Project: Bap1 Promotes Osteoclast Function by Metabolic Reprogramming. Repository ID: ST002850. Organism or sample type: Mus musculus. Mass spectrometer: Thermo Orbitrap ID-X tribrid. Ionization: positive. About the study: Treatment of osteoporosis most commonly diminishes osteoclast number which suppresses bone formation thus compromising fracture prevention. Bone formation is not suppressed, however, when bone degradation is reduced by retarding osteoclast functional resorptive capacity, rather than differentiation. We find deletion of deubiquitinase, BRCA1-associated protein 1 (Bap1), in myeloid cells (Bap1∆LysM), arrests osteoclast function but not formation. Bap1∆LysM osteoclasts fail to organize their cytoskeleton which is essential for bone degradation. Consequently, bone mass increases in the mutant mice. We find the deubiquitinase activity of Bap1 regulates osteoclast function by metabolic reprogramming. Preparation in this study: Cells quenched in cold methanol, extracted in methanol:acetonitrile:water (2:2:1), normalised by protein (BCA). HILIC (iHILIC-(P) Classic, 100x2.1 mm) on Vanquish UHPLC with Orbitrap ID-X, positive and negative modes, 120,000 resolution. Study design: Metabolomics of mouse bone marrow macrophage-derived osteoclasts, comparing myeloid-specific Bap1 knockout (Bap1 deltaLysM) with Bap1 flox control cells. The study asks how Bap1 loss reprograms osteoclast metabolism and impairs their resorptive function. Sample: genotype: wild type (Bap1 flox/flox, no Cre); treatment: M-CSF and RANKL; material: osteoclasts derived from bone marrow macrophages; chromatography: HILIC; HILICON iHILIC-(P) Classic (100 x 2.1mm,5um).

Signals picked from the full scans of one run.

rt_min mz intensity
9.08 272.676 6.3e3
9.08 730.583 6.2e3
9.08 308.688 5.6e3
9.11 102.128 8.7e4
9.11 345.201 6.3e3
9.11 171.149 5.5e3
9.11 674.723 5.5e3
9.11 828.086 4.7e3
9.11 616.827 4.4e3
9.14 323.206 1.3e5
9.14 88.112 6.1e4
9.14 301.152 1.6e4
9.14 286.692 1.6e4
9.14 444.270 1.1e4
9.14 608.357 8.8e3
9.14 368.228 8.8e3
9.14 165.008 7.6e3
9.14 321.203 7.4e3
9.14 259.993 6.1e3
9.14 300.197 5.6e3
9.14 108.081 5.1e3
9.14 589.952 4.9e3
9.14 308.195 4.9e3
9.14 300.780 4.8e3
9.14 283.175 4.6e3
9.17 130.109 6.8e4
9.17 413.988 1.6e4
9.17 98.073 1.2e4
9.17 238.024 1.1e4
9.17 272.190 1.1e4
9.17 100.112 1.1e4
9.17 614.773 9.6e3
9.17 267.992 7.1e3
9.17 349.209 6.5e3
9.17 280.902 5.4e3
9.17 105.954 5.3e3
9.17 613.897 4.2e3
9.21 310.187 5.9e3
9.21 340.719 5.4e3
9.21 211.133 4.0e3
9.21 456.767 4.0e3
9.21 138.055 3.9e3
9.24 164.128 1.5e4
9.24 151.061 7.3e3
9.27 138.091 1.8e5
9.27 314.692 9.1e4
9.27 151.626 3.1e4
9.27 349.713 2.8e4
9.27 127.087 1.6e4
9.27 343.701 9.2e3
9.27 341.003 7.4e3
9.27 204.147 6.2e3
9.27 97.040 5.4e3
9.27 287.687 4.7e3
9.27 380.228 4.3e3
9.27 305.693 4.1e3
9.30 102.091 1.7e4
9.30 243.176 1.5e4
9.30 314.195 1.0e4
9.30 186.112 5.8e3
9.30 275.988 4.8e3
9.30 259.975 4.5e3
9.30 115.123 4.2e3
9.33 124.087 6.5e4
9.33 387.217 2.9e4
9.33 189.135 1.7e4
9.33 103.955 8.5e3
9.33 266.160 7.4e3
9.33 485.344 7.1e3
9.36 254.161 4.4e4
9.36 328.696 4.0e4
9.36 244.171 1.0e4
9.36 393.733 7.9e3
9.36 393.907 5.6e3
9.36 315.172 5.0e3
9.36 183.102 4.9e3
9.36 354.940 4.9e3
9.36 155.107 4.7e3
9.40 293.177 4.8e4
9.40 257.671 2.5e4
9.40 309.190 7.9e3
9.40 359.193 7.0e3
9.40 103.131 5.9e3
9.40 259.668 5.2e3
9.40 416.298 4.2e3
9.40 311.674 4.2e3
9.43 214.647 3.1e4
9.43 173.478 2.0e4
9.43 748.827 8.5e3
9.43 490.764 6.9e3
9.43 164.107 5.7e3
9.43 253.965 5.1e3
9.43 133.076 4.8e3
9.43 272.682 4.5e3
9.43 300.202 4.2e3
9.46 369.250 1.0e5
9.46 374.917 6.2e4
9.46 185.128 2.4e4
9.46 292.697 1.3e4
9.46 396.887 9.3e3
9.46 208.653 7.8e3
9.46 111.080 7.1e3
9.46 143.082 6.7e3
9.46 680.480 6.0e3
9.46 301.187 5.6e3
9.46 182.154 5.6e3
9.46 382.903 5.5e3
9.46 530.330 5.2e3
9.46 209.154 4.7e3
9.46 158.081 4.5e3
9.46 131.112 4.4e3
9.49 189.160 1.9e5
9.49 179.128 4.4e4
9.49 604.385 3.4e4
9.49 273.174 1.3e4
9.49 300.278 1.2e4
9.49 147.984 9.2e3
9.49 265.669 8.4e3
9.49 445.313 6.3e3
9.49 168.077 5.7e3
9.49 154.086 5.7e3
9.49 169.086 5.7e3
9.49 156.102 4.4e3
9.49 338.342 4.3e3
9.49 200.128 4.2e3
9.52 99.092 7.9e3
9.52 188.070 7.1e3
9.52 374.276 5.3e3
9.56 109.076 1.8e4
9.56 173.480 1.4e4
9.56 769.333 6.5e3
9.56 87.055 5.6e3
9.56 162.128 5.4e3
9.56 161.096 4.3e3
9.56 211.133 4.2e3
9.56 298.187 4.1e3
9.59 572.863 2.0e4
9.59 444.238 1.4e4
9.59 180.138 8.1e3
9.59 111.080 6.6e3
9.59 177.096 6.1e3
9.59 142.098 5.4e3
9.59 377.947 4.9e3
9.59 150.066 4.2e3
9.62 123.055 1.5e5
9.62 273.671 2.1e4
9.62 286.182 1.7e4
9.62 103.087 7.0e3
9.62 262.238 5.6e3
9.62 155.082 4.9e3
9.62 728.808 4.5e3
9.62 299.190 4.2e3
9.62 721.506 4.1e3
9.65 137.071 1.7e5
9.65 130.109 1.1e5
9.65 228.656 1.0e4
9.65 328.198 9.1e3
9.65 243.158 8.7e3
9.65 199.132 8.4e3
9.65 324.909 4.5e3
9.65 147.055 4.2e3
9.65 193.108 4.1e3
9.68 132.077 2.0e5
9.68 171.113 6.8e4
9.68 268.104 4.1e4
9.68 264.666 3.6e4
9.68 258.110 2.4e4
9.68 134.071 1.5e4
9.68 288.679 1.3e4
9.68 302.835 1.2e4
9.68 147.076 1.2e4
9.68 85.076 1.1e4
9.68 145.097 1.1e4
9.68 301.672 9.4e3
9.68 141.066 9.3e3
9.68 130.050 8.3e3
9.68 440.863 7.2e3
9.68 137.046 7.2e3
9.68 184.073 6.3e3
9.68 213.639 5.6e3
9.68 153.102 5.1e3
9.68 101.060 4.8e3
9.68 157.097 4.8e3
9.68 482.862 4.7e3
9.68 173.082 4.6e3
9.68 297.242 4.4e3
9.68 327.433 4.4e3
9.68 126.103 4.4e3
9.68 125.096 4.3e3
9.68 768.968 4.2e3
9.68 180.102 3.9e3
9.72 123.055 1.9e5
9.72 222.656 3.9e4
9.72 142.061 2.9e4
9.72 110.060 1.2e4
9.72 201.645 1.1e4
9.72 140.082 7.5e3
9.72 252.150 5.8e3
9.72 94.065 5.7e3
9.72 676.711 4.7e3
